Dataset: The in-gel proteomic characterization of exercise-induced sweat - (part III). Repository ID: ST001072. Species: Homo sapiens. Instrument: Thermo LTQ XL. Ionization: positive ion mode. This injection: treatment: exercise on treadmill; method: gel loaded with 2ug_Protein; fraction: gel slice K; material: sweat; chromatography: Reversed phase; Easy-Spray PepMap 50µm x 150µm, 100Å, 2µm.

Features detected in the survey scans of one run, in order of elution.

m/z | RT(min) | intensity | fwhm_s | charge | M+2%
1106.473 | 35.85 | 5.2e4 | 54 | - | -
862.465 | 35.85 | 3.7e4 | 63 | - | -
805.385 | 35.85 | 2.3e4 | 63 | - | -
772.735 | 35.85 | 1.1e4 | 54 | - | -
701.340 | 35.97 | 3.5e4 | 30 | - | -
822.377 | 35.97 | 1.9e4 | 47 | - | -
798.371 | 36.11 | 4.4e4 | 39 | - | -
775.895 | 36.11 | 3.8e4 | 32 | - | -
897.438 | 36.11 | 3.6e4 | 25 | - | -
963.436 | 36.25 | 5.7e4 | 32 | 2 | -
656.353 | 36.25 | 3.6e4 | 48 | - | -
964.190 | 36.25 | 3.5e4 | 24 | - | -
917.107 | 36.25 | 2.8e4 | 33 | 3 | -
825.734 | 36.25 | 2.6e4 | 24 | - | -
431.084 | 36.25 | 1.2e4 | 1445 | - | -
1156.015 | 36.51 | 6.6e4 | 25 | - | -
1151.580 | 36.51 | 1.2e4 | 66 | - | -
601.953 | 36.65 | 5.2e4 | 33 | 3 | -
902.426 | 36.65 | 3.9e4 | 33 | 1 | -
768.393 | 36.65 | 3.5e4 | 34 | - | -
520.597 | 36.65 | 3.0e4 | 34 | 3 | -
978.494 | 36.65 | 1.8e4 | 42 | - | -
893.470 | 36.79 | 3.4e4 | 25 | - | -
675.027 | 36.79 | 2.0e4 | 66 | - | -
360.026 | 36.79 | 1.6e4 | 354 | - | -
504.106 | 36.79 | 1.2e4 | 944 | - | -
714.030 | 36.79 | 1.1e4 | 50 | - | -
824.896 | 36.93 | 4.4e4 | 50 | - | -
794.410 | 36.93 | 2.4e4 | 25 | - | -
1094.017 | 36.93 | 2.1e4 | 42 | - | -
523.771 | 36.93 | 9.1e3 | 58 | - | -
692.349 | 36.93 | 9.1e3 | 33 | - | -
713.588 | 37.06 | 7.7e3 | 50 | - | -
743.716 | 37.21 | 5.3e4 | 58 | - | -
983.456 | 37.21 | 3.7e4 | 33 | - | -
834.386 | 37.21 | 1.8e4 | 75 | - | -
893.414 | 37.35 | 4.4e4 | 41 | - | -
737.367 | 37.35 | 4.3e4 | 24 | - | -
389.180 | 37.35 | 4.3e4 | 49 | - | -
1048.507 | 37.35 | 4.0e4 | 50 | - | -
